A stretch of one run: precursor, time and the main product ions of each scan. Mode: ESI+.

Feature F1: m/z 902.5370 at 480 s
87.0471 4
91.0590 5
104.1194 5
117.0784 6
167.9226 5
184.0753 100
185.0781 13
240.0959 4
307.2904 4
337.2723 5
341.3065 5
478.3413 5
497.0969 4
548.3138 4
551.3575 4
563.4116 5
573.3088 4
573.3754 4
619.3844 5
625.5266 4
627.5329 8
628.3505 4
628.5328 5
629.5302 4
630.3965 5
633.4033 4
672.4191 5
710.4335 5
822.4936 7
839.4277 4
842.4836 5
847.4285 6
848.5735 4
849.5189 6
900.5236 11
902.5359 9

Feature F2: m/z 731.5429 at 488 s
184.0744 40
185.0786 7
239.2973 4
377.2666 100
378.2660 30
379.2321 5
379.2693 15
383.2753 6
606.8787 4

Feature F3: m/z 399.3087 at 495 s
91.0591 8
97.0222 5
104.1105 8
112.1187 8
117.0699 8
119.0959 8
123.1230 7
131.0842 6
135.0439 7
153.1306 8
164.9301 8
201.1313 6
202.0737 5
209.1163 7
231.1250 8
235.1373 5
247.7411 7
254.1871 5
293.1087 9
296.2925 5
298.1842 8
301.7958 6
311.3074 5
316.1202 6
325.1574 8
343.8792 5
347.2900 6
351.1906 6
352.0367 6
356.1362 7
357.3564 10
361.1807 6
379.3210 7
386.3881 7
397.2318 5
399.3068 100

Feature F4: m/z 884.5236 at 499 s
85.0318 5
87.1063 6
104.1151 5
134.0728 7
142.0267 5
173.1395 6
184.0751 100
218.1128 6
259.0328 6
283.0168 8
285.0307 6
321.1188 5
341.3002 7
375.2661 6
403.2716 5
415.1457 6
499.1988 5
513.3546 8
583.5432 6
608.3927 6
627.5347 23
628.5285 19
633.4401 6
672.4109 8
681.3515 7
740.4084 10
825.4362 5
828.4772 8
836.5175 6
850.5294 6
866.5168 8
868.5229 7
869.5153 7
880.5466 8
882.5139 8
884.5290 13

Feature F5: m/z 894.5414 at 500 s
104.1316 11
113.0637 11
125.0071 11
173.0564 15
173.1427 12
184.0765 100
185.0777 13
204.0879 12
208.0031 11
240.0982 10
275.1020 10
330.2674 12
341.3045 33
367.2811 11
398.2945 10
410.1801 12
415.2522 11
483.2565 10
483.3614 11
533.3552 11
589.4083 10
620.3840 10
629.3862 10
695.4875 11
725.8985 10
832.4706 11
832.5356 11
834.4719 11
835.4826 13
851.8085 10
862.5870 11
878.5589 16
881.5887 12
892.5148 11
892.5654 11
894.5386 18

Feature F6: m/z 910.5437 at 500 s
131.0569 12
157.0940 8
164.9312 7
177.1306 9
184.0752 100
185.0778 14
187.0869 7
213.1629 8
215.0914 7
283.0198 31
288.1713 8
395.3105 8
421.2689 11
533.3919 8
549.4643 8
564.2687 8
594.3759 10
595.3737 8
597.4418 8
606.3872 14
622.4059 13
630.5436 8
635.3747 9
649.5095 16
651.2866 10
653.4647 7
748.3871 7
814.5223 11
829.6417 7
870.5510 8
876.5362 12
906.5756 15
907.5024 8
907.5740 11
908.5701 12
910.5436 16

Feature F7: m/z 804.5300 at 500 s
83.0676 6
101.0694 6
110.0740 6
119.0895 6
122.0007 8
122.0468 6
141.9300 6
146.9899 5
147.0791 5
166.1322 6
177.0883 6
184.0755 100
184.1044 15
222.0858 6
231.1099 6
288.1916 5
299.2012 6
308.1589 5
313.2686 10
348.2243 6
373.1942 5
385.2780 6
436.2965 5
438.3209 5
463.3515 5
492.2650 5
495.2819 6
512.3433 6
523.3897 5
526.2177 5
545.3826 7
547.3879 7
603.3549 6
628.3941 5
665.5017 7
762.4501 6

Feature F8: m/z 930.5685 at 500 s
79.8956 12
99.0849 13
142.9477 14
184.0739 100
185.0763 20
187.0869 13
196.0164 12
245.0143 13
271.0551 14
308.1136 13
310.2206 14
312.1357 13
317.1674 12
339.8182 13
341.3041 24
346.2389 12
351.1050 12
357.1462 13
364.2208 13
373.1491 12
385.2715 12
433.2997 12
504.2852 12
551.1947 12
551.3067 12
576.1877 13
656.5172 16
667.4518 12
671.4930 13
683.4178 14
738.4039 14
820.4929 12
890.4464 13
911.5290 14
928.5468 22
930.5625 17

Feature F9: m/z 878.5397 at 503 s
184.0749 100
185.0751 10
283.0126 5
341.3107 9
478.3269 5
594.3648 8
660.4183 8
718.4333 6
719.4299 5
856.5663 5
874.5457 5
876.5148 5
876.5980 5
878.5320 8

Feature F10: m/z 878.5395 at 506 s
83.0892 7
109.1041 8
123.1183 6
125.0040 9
133.1011 7
184.0749 100
184.9096 8
195.0765 7
236.1224 7
267.2682 7
315.1908 7
339.2929 9
341.3006 12
342.3027 8
454.1753 6
482.3949 7
518.4161 8
548.3084 6
549.2211 6
583.0538 7
585.4851 6
648.4307 8
655.4999 7
660.4357 13
661.4159 7
694.3645 7
694.4613 7
711.3971 9
817.4578 7
819.4824 8
842.5261 9
844.6335 7
860.5836 9
875.5745 7
876.5324 28
878.5491 13

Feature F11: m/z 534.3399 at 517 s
123.0861 12
138.0634 9
147.0813 13
166.0986 8
175.1518 9
179.0642 10
184.0836 15
185.0612 10
195.0628 11
200.9787 13
209.1362 9
222.1121 10
223.0908 14
225.0726 9
237.0950 9
251.1220 10
259.1292 13
265.1372 12
279.1897 10
305.1753 11
311.2580 10
333.2437 9
334.2416 10
349.2150 9
349.6683 13
364.1672 14
366.1538 9
382.4164 11
422.2133 28
423.2193 18
478.2779 17
478.2874 12
490.2729 12
515.3707 9
532.4368 12
534.3408 100

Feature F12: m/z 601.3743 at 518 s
109.0709 12
121.0736 15
140.0816 11
149.0636 12
149.0987 22
163.1150 16
164.1162 11
177.1283 12
196.0913 12
215.0182 10
219.1746 11
224.0121 14
228.1786 12
237.1071 11
258.1126 12
267.1218 100
269.1207 11
285.1251 12
291.1955 11
301.1385 15
312.1446 15
313.2882 11
323.1886 43
325.1793 10
325.2070 13
331.2248 11
333.2368 24
337.1974 21
368.2029 10
385.2241 11
415.1726 15
430.2112 10
431.2456 11
505.3250 11
527.2912 22
527.3308 23

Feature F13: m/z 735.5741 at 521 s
130.1663 5
164.9351 4
184.0763 54
184.1133 5
185.0799 8
197.0752 4
267.1159 4
323.1352 4
346.2533 4
379.2831 100
380.2849 23
381.2865 4
405.3108 5
421.2562 6
436.2960 5
469.2704 5
732.5395 5

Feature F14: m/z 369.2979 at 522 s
85.0759 11
94.0766 12
95.0915 12
99.0491 12
105.0707 10
121.1086 9
131.0931 13
133.1081 9
135.1200 16
147.1199 13
158.1069 10
163.1478 10
179.9910 10
187.0975 8
189.1204 8
213.1659 11
231.2093 10
247.1749 8
268.2582 10
283.2050 10
283.2653 10
287.1594 8
292.1392 10
307.3111 9
312.3144 11
313.2600 10
324.3245 11
330.7077 10
335.2490 12
335.2891 12
336.2944 9
337.1735 10
345.2330 8
359.9422 9
367.3376 9
369.2968 100

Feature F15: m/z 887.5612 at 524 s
87.1044 6
97.0885 6
133.0896 8
151.1491 6
184.0743 100
184.1042 7
197.0832 7
203.1803 9
210.2383 7
241.0964 7
269.2328 9
282.1853 7
283.0204 18
283.2649 6
306.8125 6
341.2998 23
341.3910 7
343.3145 6
487.3099 9
528.3888 8
555.4106 6
556.0713 6
574.2980 7
625.4987 9
627.5332 77
628.5406 22
629.5415 11
709.4627 7
712.4415 10
726.4694 7
765.4365 6
770.4659 6
797.5206 7
833.4338 7
852.5403 13
885.6276 6

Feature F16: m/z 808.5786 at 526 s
72.9180 4
184.0753 100
185.0777 9
193.0964 5
313.2728 8
391.2553 4
504.3353 4
627.5402 7
654.4802 4
671.4885 8
690.4673 5
804.5426 5
806.5690 7
808.5796 11

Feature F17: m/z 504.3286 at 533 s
89.0370 9
127.0935 11
162.0984 9
163.1141 26
165.1265 18
172.8234 10
173.7943 10
179.0322 9
179.0668 9
189.1422 8
190.1245 32
191.1253 8
208.1336 23
210.1232 9
216.0988 19
218.1164 12
234.1161 16
236.1290 34
249.1112 9
254.1379 30
295.1333 10
303.1543 14
305.1759 20
305.2447 9
306.1866 9
332.1826 23
333.1885 15
388.2416 15
392.2043 34
427.1433 9
444.3089 46
445.1006 9
445.3106 12
448.1926 9
489.4852 11
504.3279 100

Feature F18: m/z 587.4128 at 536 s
103.0470 9
121.0604 9
130.0482 11
143.9854 11
164.9309 12
171.1107 10
179.0427 11
191.7784 13
202.0366 9
202.1157 9
206.1799 9
213.8973 10
216.1377 17
230.0951 9
233.1536 10
244.1364 11
253.1418 8
254.1517 10
260.1282 10
280.1519 35
285.2759 9
298.1561 9
301.1332 25
317.1878 10
321.2401 11
322.1671 13
324.1432 9
333.1302 10
407.2415 10
418.2216 11
421.2562 27
499.2302 11
528.3246 9
530.3526 14
585.3915 14
587.4138 100

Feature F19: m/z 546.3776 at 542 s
86.1148 13
95.0875 10
108.0932 14
123.0471 10
133.0966 11
146.9173 13
153.0638 11
166.1369 12
173.0534 10
192.0703 11
207.0668 18
210.0888 12
215.1813 11
217.1404 11
223.0749 11
225.0779 16
233.1445 11
235.1277 11
258.1731 11
266.1795 11
268.0650 11
276.1584 17
285.1316 14
286.2572 11
294.1982 11
322.1260 19
323.1383 11
377.1848 17
427.2128 12
434.2511 24
435.2454 22
437.2071 11
456.3426 14
489.3179 12
543.4504 12
546.3743 100

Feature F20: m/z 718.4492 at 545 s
128.9896 9
133.1035 8
141.0903 7
184.0751 28
196.0133 8
213.0552 9
235.1095 8
237.1132 7
279.1253 7
314.3736 8
329.1551 7
334.1725 7
337.2026 8
338.1487 8
351.2235 7
371.2185 10
375.1738 8
385.1967 7
437.2055 7
448.2742 7
494.2552 7
495.3562 9
499.3371 7
521.4669 9
546.3023 24
546.3462 7
575.5012 9
577.5168 12
579.5268 9
658.4219 30
659.4358 10
660.4507 8
661.3737 7
662.4068 14
715.4419 13
718.4487 100

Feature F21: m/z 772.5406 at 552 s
95.0914 5
99.0510 6
107.0912 6
142.0292 6
145.1135 6
146.9848 6
151.1150 9
163.1121 6
184.0752 100
185.0784 15
271.2476 6
294.2288 6
301.2154 6
341.3066 22
343.2117 6
365.1727 6
405.2930 6
408.3534 6
417.2953 8
461.2689 6
463.3333 6
533.4176 11
599.4536 6
613.4828 12
615.4933 7
627.5249 13
628.5308 13
629.5424 8
631.5587 7
673.3589 6
754.5261 9
755.5565 7
769.4807 16
769.5950 6
770.5344 10
772.5413 6

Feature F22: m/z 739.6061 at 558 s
90.9281 6
126.0625 6
171.1186 8
184.0758 47
185.0827 7
185.8108 8
189.1148 6
243.2930 8
255.1235 7
287.1458 7
297.1514 7
303.1470 10
305.0917 6
311.2402 7
328.2036 8
335.2161 6
344.2289 7
345.2350 7
347.8045 7
377.1476 7
377.1939 6
381.2272 9
381.2968 100
382.3018 29
382.3849 6
389.1980 7
403.3221 8
421.3275 8
428.3435 6
485.2808 7
485.3203 7
517.4120 9
579.3304 10
597.4920 8
601.5185 19
603.5237 18

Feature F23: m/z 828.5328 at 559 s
135.0044 5
143.0852 6
145.1086 5
147.1197 8
166.0882 4
173.1370 4
184.0742 100
184.1966 5
185.0756 13
225.1587 4
259.1736 6
271.0544 5
319.2622 4
577.5278 4
647.4149 4
686.4293 4
693.2072 4
728.5018 5
740.4505 4
765.4644 6
769.5259 4
812.5307 5
826.5207 6
826.6133 6
828.5370 12

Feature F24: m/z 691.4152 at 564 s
95.0913 10
107.0600 8
117.0566 8
155.0150 8
177.1194 9
181.1392 10
184.0776 9
189.0872 9
197.0859 9
205.1241 8
209.1157 11
224.1129 8
247.1150 8
249.1095 11
279.1242 9
323.1136 10
328.3364 9
359.1953 8
365.1458 9
377.2359 8
383.1622 9
385.2741 9
391.3141 11
396.2368 9
419.3846 9
421.3205 8
461.2599 9
503.4089 8
531.3491 9
535.3752 9
646.0394 9
656.7747 9
669.3459 10
688.4711 9
689.4613 8
691.4124 100

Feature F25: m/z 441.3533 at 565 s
95.0913 11
97.1041 9
102.0747 12
127.8271 10
137.0606 10
152.1135 11
153.0858 10
155.0919 11
155.1438 10
167.0347 8
168.9874 11
185.0446 10
187.1515 11
192.8974 11
198.9965 9
208.1739 8
209.1617 10
217.1597 8
226.1918 12
228.1392 9
239.0728 11
241.1025 9
247.0869 8
258.0929 9
265.1242 8
295.1498 8
307.1537 10
315.2999 8
353.1778 8
366.3356 11
377.3325 8
401.3019 10
405.3138 10
438.4984 9
439.4980 9
441.3543 100

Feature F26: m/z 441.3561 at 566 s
86.1056 14
109.1082 12
110.0758 16
114.1014 14
123.1382 11
125.0244 12
135.1149 12
151.1004 9
170.9990 11
189.1613 12
195.1348 12
197.0945 11
221.1142 14
229.0982 9
235.1948 10
249.1757 13
268.1302 11
277.7387 11
289.1771 9
293.1592 11
320.1829 9
328.1849 40
330.1944 11
347.1079 11
353.0550 10
371.2529 11
376.2988 11
376.3643 10
385.2668 9
403.3159 10
423.3881 11
424.3867 10
425.2307 14
437.2427 9
438.5031 9
441.3538 100

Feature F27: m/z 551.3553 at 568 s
123.1207 10
125.1360 8
133.0624 8
160.0802 10
160.1079 9
175.1413 11
181.9351 12
185.0849 28
192.0788 8
219.9667 9
224.1105 9
224.1313 9
226.1057 9
227.1013 9
230.1407 8
233.1320 10
235.7289 13
246.1448 9
262.1459 10
267.0932 10
309.2554 9
327.1065 9
331.1455 10
379.2224 8
407.2381 9
420.3062 8
433.2621 8
437.2036 8
438.3372 9
439.2337 13
442.3709 8
457.3970 9
491.3289 9
504.2937 8
549.3414 25
551.3543 100

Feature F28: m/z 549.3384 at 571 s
102.0828 9
117.0719 9
126.0625 8
165.0566 14
167.0697 10
179.1153 9
180.1145 9
181.0868 9
183.0668 23
186.0754 10
201.8559 9
219.0888 10
221.1088 11
225.0759 18
232.0018 8
240.1254 9
265.0667 15
266.8753 9
299.1456 9
312.1773 10
325.0893 8
335.1725 10
349.1961 9
352.2823 10
366.2791 9
376.1824 25
377.1913 9
393.2201 8
431.2489 10
432.3146 10
437.2150 18
489.3123 20
491.3284 9
505.3651 11
546.3759 13
549.3395 100

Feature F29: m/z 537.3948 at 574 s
86.0910 6
94.8920 9
107.0934 8
109.1021 7
125.0715 7
130.1051 9
137.1354 7
165.1343 7
173.0850 8
175.0308 7
181.1290 9
188.1295 7
192.1382 8
217.0196 7
220.0964 7
222.1152 9
246.1136 8
251.1819 7
264.2679 7
269.3199 8
273.1403 10
289.1639 6
300.2884 8
313.1934 7
319.8099 8
333.1924 10
335.1873 7
361.3051 7
364.2697 7
365.2340 8
376.2067 7
377.2175 7
433.2289 7
475.2403 8
493.3443 11
537.3949 100

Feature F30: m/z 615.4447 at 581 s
120.9380 6
127.0464 6
133.0891 7
138.0703 6
166.0985 7
168.9724 6
179.1013 7
189.0192 6
200.1318 6
205.1111 6
235.1369 7
244.1247 6
270.1064 6
274.0837 7
293.1354 6
295.1195 6
311.2922 10
313.3057 7
314.7429 7
315.1980 6
333.1521 5
344.1737 6
345.2849 6
347.2561 6
352.3345 7
375.3278 7
387.2394 6
397.3699 6
450.3033 7
482.3122 6
549.4030 7
580.8434 6
602.6215 7
612.9273 6
613.3314 6
615.4424 100

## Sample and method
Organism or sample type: Mus musculus
Mass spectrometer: maXis
Sample: sex: female; extract: ethanol-water (9:1); genotype: germ free; method: extraction ethanol-water (9:1); C18 positive ESI; health: healthy
Study: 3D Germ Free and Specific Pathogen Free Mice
